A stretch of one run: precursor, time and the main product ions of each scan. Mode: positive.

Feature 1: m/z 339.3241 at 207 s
peaks = [(158.9966,999),(256.9649,640),(98.9753,508),(219.0164,464),(237.0326,135),(219.0534,112),(274.9703,103),(177.0076,85),(278.9544,80),(57.0738,66),(257.2588,51),(218.9320,47),(279.0550,47),(278.8954,40),(279.0675,40)]

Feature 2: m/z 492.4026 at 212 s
peaks = [(102.1280,999),(492.4043,276),(475.2982,170),(363.1725,148),(433.2718,104),(419.2347,91),(307.1102,64),(163.0147,49)]

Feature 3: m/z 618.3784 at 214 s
peaks = [(618.3798,999),(88.1122,301),(531.2713,64),(522.9574,57),(228.2719,35),(559.1798,29),(391.2864,24),(228.2017,23),(601.3732,23),(496.2102,21),(119.0821,20),(545.1430,14),(425.3304,13),(413.2736,13)]

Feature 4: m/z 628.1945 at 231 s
peaks = [(371.1012,999),(355.0699,892),(628.1936,556),(445.1189,270),(223.0633,244),(281.0511,195),(266.9991,187),(341.0178,176),(429.0888,153),(593.1552,79),(297.0826,79),(207.0319,55),(611.1680,47)]

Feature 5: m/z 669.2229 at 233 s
peaks = [(669.2211,999),(59.0622,228),(652.3567,173),(279.0907,36),(319.2245,19),(413.2661,15),(609.3085,15),(639.1794,11),(596.2923,10)]

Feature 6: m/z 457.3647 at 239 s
peaks = [(457.3618,999),(397.2907,988),(285.1670,199),(173.0419,190),(415.3002,189),(440.3438,180),(155.0305,98),(334.3168,74),(352.3297,73),(207.0984,66),(416.2711,60),(303.2308,54)]

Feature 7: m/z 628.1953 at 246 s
peaks = [(371.1018,999),(355.0690,885),(628.1931,602),(445.1224,295),(223.0622,259),(281.0512,241),(341.0182,183),(429.0891,175),(267.0026,174),(297.0844,94),(207.0315,65),(611.1711,61),(389.1116,44)]

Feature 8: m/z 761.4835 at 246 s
peaks = [(761.4816,999),(219.1743,860),(744.4551,80),(179.1066,46)]

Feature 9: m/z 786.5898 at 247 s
peaks = [(786.5956,999),(184.0734,196),(396.2911,23),(413.2566,20),(414.2738,18),(88.1129,17),(59.0659,14),(395.3268,11),(395.2906,10),(768.5410,10),(393.2875,8),(284.1638,8),(769.2784,8)]

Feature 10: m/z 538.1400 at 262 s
peaks = [(223.0633,999),(281.0520,740),(521.1182,391),(207.0324,377),(299.0624,260),(538.1450,259),(503.1070,109),(225.0426,104),(297.0840,92),(415.0354,57)]

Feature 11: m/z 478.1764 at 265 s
peaks = [(371.1011,999),(355.0706,737),(88.1132,730),(281.0514,659),(297.0830,293),(266.9990,255),(223.0635,242),(478.1783,220),(221.0842,184),(207.0323,163),(299.0617,57),(225.0426,43),(461.1494,42)]

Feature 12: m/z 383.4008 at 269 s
peaks = [(383.3992,999),(59.0646,83),(322.9832,77),(338.3310,59)]

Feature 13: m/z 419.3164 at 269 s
peaks = [(360.3220,999),(149.0228,738),(127.1470,267),(85.1031,146),(71.0887,94),(275.1667,93),(167.0343,48),(57.0718,42)]

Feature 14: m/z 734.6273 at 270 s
peaks = [(397.2916,999),(734.6228,583),(397.3989,169),(415.3012,147),(396.3936,118),(285.1697,92),(173.0425,57)]

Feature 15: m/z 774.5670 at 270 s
peaks = [(756.5529,999),(774.5605,636),(184.0738,286),(436.3102,95),(437.3122,92)]

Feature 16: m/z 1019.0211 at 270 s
peaks = [(344.3503,999),(681.6829,793),(1019.0131,173),(343.3485,45)]

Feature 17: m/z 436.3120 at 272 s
peaks = [(436.3098,999),(376.2891,580),(394.3010,123),(419.1632,96),(374.2740,70),(149.0234,45),(419.3169,29),(98.9772,25),(391.2777,24)]

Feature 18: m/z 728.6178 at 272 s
peaks = [(391.2840,999),(149.0229,376),(279.1588,126),(167.0338,123),(261.1489,52)]

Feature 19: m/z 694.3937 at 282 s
peaks = [(694.3976,999),(579.5343,331),(74.0979,105),(621.3134,86)]

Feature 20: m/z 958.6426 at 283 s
peaks = [(621.3075,999),(958.6413,297),(565.2476,119),(509.1861,95)]

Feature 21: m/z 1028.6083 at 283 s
peaks = [(621.3098,999),(638.3359,365),(1028.6099,102),(565.2459,85),(509.1861,48)]

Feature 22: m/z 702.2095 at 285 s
peaks = [(702.2167,999),(371.1031,647),(355.0706,644),(643.2947,571),(644.3002,570),(429.0890,463),(445.1216,451),(341.0179,286),(281.0522,184),(223.0632,166),(667.1767,132),(297.0834,124),(267.0004,104),(315.0955,42),(519.1356,40),(685.1958,38),(359.0284,33),(207.0338,32)]

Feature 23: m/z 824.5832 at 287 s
peaks = [(806.5660,999),(824.5739,778),(184.0735,243)]

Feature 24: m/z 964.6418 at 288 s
peaks = [(964.6516,999),(627.3184,436),(645.3301,173),(621.3137,31),(344.3501,29)]

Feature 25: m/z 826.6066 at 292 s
peaks = [(808.5775,999),(549.4863,604),(184.0736,246),(809.5136,96)]

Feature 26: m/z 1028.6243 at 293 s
peaks = [(621.3098,999),(638.3357,359),(1028.6107,117),(565.2466,86),(509.1856,45)]

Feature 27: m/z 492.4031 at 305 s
peaks = [(102.1279,999),(492.4026,320),(475.2970,185),(363.1736,157),(419.2322,116),(307.1080,71),(251.0458,54)]

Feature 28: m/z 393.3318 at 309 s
peaks = [(393.3347,999),(150.0261,707),(149.0237,703),(151.0284,376),(168.0386,118),(167.0332,73),(272.9460,66),(169.0383,51),(281.1632,49),(122.0331,45),(280.1505,42),(271.9449,41),(279.1596,33)]

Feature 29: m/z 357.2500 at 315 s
peaks = [(357.2512,999),(340.3543,810),(348.2396,425),(256.9682,193),(162.9451,133),(118.9225,122),(340.3353,118),(222.0230,95),(348.2491,90),(240.0208,74),(93.0726,46)]

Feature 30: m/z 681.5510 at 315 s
peaks = [(681.5490,999),(622.4791,357),(498.4850,162),(621.3069,31),(468.4771,27),(474.4571,18)]

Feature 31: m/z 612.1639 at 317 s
peaks = [(281.0514,999),(355.0723,938),(612.1648,777),(297.0822,530),(223.0631,267),(595.1344,232),(299.0642,193),(207.0332,172),(505.0869,104),(489.0612,93),(371.1010,92),(373.0809,92),(266.9977,91),(400.9893,73),(225.0444,54),(265.0217,52)]

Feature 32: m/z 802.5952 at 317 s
peaks = [(784.5844,999),(802.5916,779),(184.0733,250)]

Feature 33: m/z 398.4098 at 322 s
peaks = [(59.0632,999),(398.4065,706),(338.9699,147),(256.9664,116),(340.3598,107),(381.3365,85),(212.2321,85),(173.0438,57)]

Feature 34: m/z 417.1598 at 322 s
peaks = [(348.2446,999),(357.2430,837),(271.2063,547),(223.0504,386),(335.1851,338),(279.1135,247),(83.0506,202),(161.1354,187),(236.2308,170),(162.9395,141),(147.1186,134),(264.2710,60),(225.0728,55)]

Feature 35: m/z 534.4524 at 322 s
peaks = [(88.1122,999),(106.0883,405),(165.0929,275),(439.1231,150),(397.0244,142)]

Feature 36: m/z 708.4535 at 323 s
peaks = [(649.4966,999),(525.5028,457),(88.1128,307),(648.4778,258),(621.3506,173),(524.4974,165),(493.4805,114),(706.2780,95),(678.4967,87),(501.4837,86),(259.2043,66),(525.5234,57),(519.5042,53),(495.4726,46)]

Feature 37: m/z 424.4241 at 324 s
peaks = [(59.0625,999),(424.4267,408),(149.0231,101),(133.0896,88)]

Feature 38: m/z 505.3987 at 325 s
peaks = [(59.0626,999),(447.3721,72)]

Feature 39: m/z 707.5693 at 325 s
peaks = [(707.5663,999),(648.4944,319),(524.5015,158),(494.4912,21),(500.4835,19),(518.4871,18),(677.9998,15)]

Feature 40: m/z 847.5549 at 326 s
peaks = [(847.5598,999),(552.3438,166),(770.5087,125),(219.1743,113),(788.4909,102),(830.5357,78),(798.4968,53),(664.5027,52),(774.4891,42),(770.4799,37),(184.0717,29),(574.2326,21),(743.4539,19),(718.3973,19),(574.2631,18),(630.3145,17),(612.3729,17),(721.5234,14)]

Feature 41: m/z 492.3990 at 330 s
peaks = [(102.1281,999),(475.2936,332),(492.3969,304),(363.1736,195),(307.1108,130),(419.2469,91),(419.2188,83),(475.1916,73),(251.0473,59),(293.2223,51),(363.1560,49),(60.0829,49)]

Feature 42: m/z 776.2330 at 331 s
peaks = [(776.2313,999),(371.1002,341),(355.0716,324),(429.0895,219),(445.1165,189),(341.0153,144),(741.1906,138),(503.1046,124),(281.0509,122),(519.1354,80),(266.9975,72),(223.0629,69),(415.0340,54),(297.0834,48),(593.4593,40),(299.0599,33),(184.0744,26),(717.4403,26)]

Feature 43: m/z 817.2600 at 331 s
peaks = [(817.2533,999),(219.1745,210),(59.0619,107),(564.3378,72),(220.1816,57),(346.1783,45),(744.4626,44),(414.1821,25),(179.1062,24),(217.1582,24),(163.1160,10)]

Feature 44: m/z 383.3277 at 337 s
peaks = [(366.3713,999),(383.3304,598),(349.3438,102),(325.2861,56),(331.3288,42),(327.0805,41)]

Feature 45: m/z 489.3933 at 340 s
peaks = [(489.3944,999),(429.3773,774),(177.0915,184),(401.3457,96),(149.0962,91),(165.0957,78),(131.0812,56),(191.1383,54),(383.3725,43),(191.0994,42),(373.3128,42),(233.1535,40),(219.1423,39),(411.3658,35),(205.1219,31)]

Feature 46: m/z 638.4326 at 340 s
peaks = [(621.3124,999),(509.1864,303),(638.4290,211),(565.2473,200),(88.1120,62),(453.1269,61),(279.1134,54),(335.1723,51)]

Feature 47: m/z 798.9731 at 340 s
peaks = [(391.2858,999),(184.0729,742),(149.0226,217),(780.6034,163),(167.0337,125),(279.1511,113),(780.5518,81),(125.0002,60)]

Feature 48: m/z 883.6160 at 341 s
peaks = [(606.5411,999),(604.5399,549),(100.1121,435),(866.5693,268),(605.5516,247),(605.5263,156),(603.5355,100),(447.1559,54),(603.5149,52),(665.3420,46),(219.1731,42),(606.5761,42)]

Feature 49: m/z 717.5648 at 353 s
peaks = [(184.0727,999),(699.5643,352),(709.5843,112),(519.4970,77),(537.5104,54)]

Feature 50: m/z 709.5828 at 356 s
peaks = [(709.5807,999),(650.5054,281),(526.5149,141),(496.5063,17),(502.4973,16),(184.0719,15)]

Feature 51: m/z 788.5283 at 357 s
peaks = [(788.5371,999),(647.5002,350),(184.0742,134),(730.5360,108),(780.5469,44),(603.5345,30),(728.5630,21)]

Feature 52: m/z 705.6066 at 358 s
peaks = [(184.0736,999),(185.0764,351),(186.0779,144)]

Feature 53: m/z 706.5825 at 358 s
peaks = [(706.5841,999),(184.0736,327),(185.0771,161),(186.0779,123),(187.0814,17)]

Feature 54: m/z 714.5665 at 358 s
peaks = [(703.5746,999),(573.4882,740),(714.5607,466),(184.0728,466),(666.4818,393),(542.4947,264),(704.5618,44)]

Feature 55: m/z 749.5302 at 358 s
peaks = [(749.5400,999),(722.5541,106),(729.2007,74),(502.5035,67),(502.3261,64),(622.4224,59),(723.0426,50),(566.4881,40),(690.4744,39),(573.4919,36),(729.5291,34),(682.4373,29),(728.8721,27),(621.9319,25),(476.2956,22),(280.2561,21),(566.4684,21),(723.0724,20)]

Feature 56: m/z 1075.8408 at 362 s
peaks = [(1075.8396,999),(725.5460,43),(723.5526,34),(724.0574,32),(724.5609,30),(781.5446,29),(782.5615,29),(723.0467,25),(703.5933,24),(780.5867,23),(804.5257,22),(1072.3340,17),(866.5137,15),(815.5917,15),(1072.3805,13),(184.0746,12),(718.5531,11),(781.5813,10)]

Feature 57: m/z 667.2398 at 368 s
peaks = [(667.2319,999),(59.0640,514)]

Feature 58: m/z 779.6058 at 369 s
peaks = [(596.4762,999),(720.4600,929),(184.0735,680),(756.5580,184),(146.9834,178),(759.5673,172),(574.4814,132),(719.4481,121),(595.4633,117),(757.5655,115),(729.5847,89),(185.0762,68),(751.5792,57)]

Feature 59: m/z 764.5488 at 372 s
peaks = [(623.5030,999),(579.5341,241),(184.0735,54)]

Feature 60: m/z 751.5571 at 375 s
peaks = [(751.5676,999),(692.4960,223),(579.5333,197),(568.5062,150),(184.0730,17),(703.5725,14)]

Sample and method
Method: positive mode
Run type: pooled QC
Dataset: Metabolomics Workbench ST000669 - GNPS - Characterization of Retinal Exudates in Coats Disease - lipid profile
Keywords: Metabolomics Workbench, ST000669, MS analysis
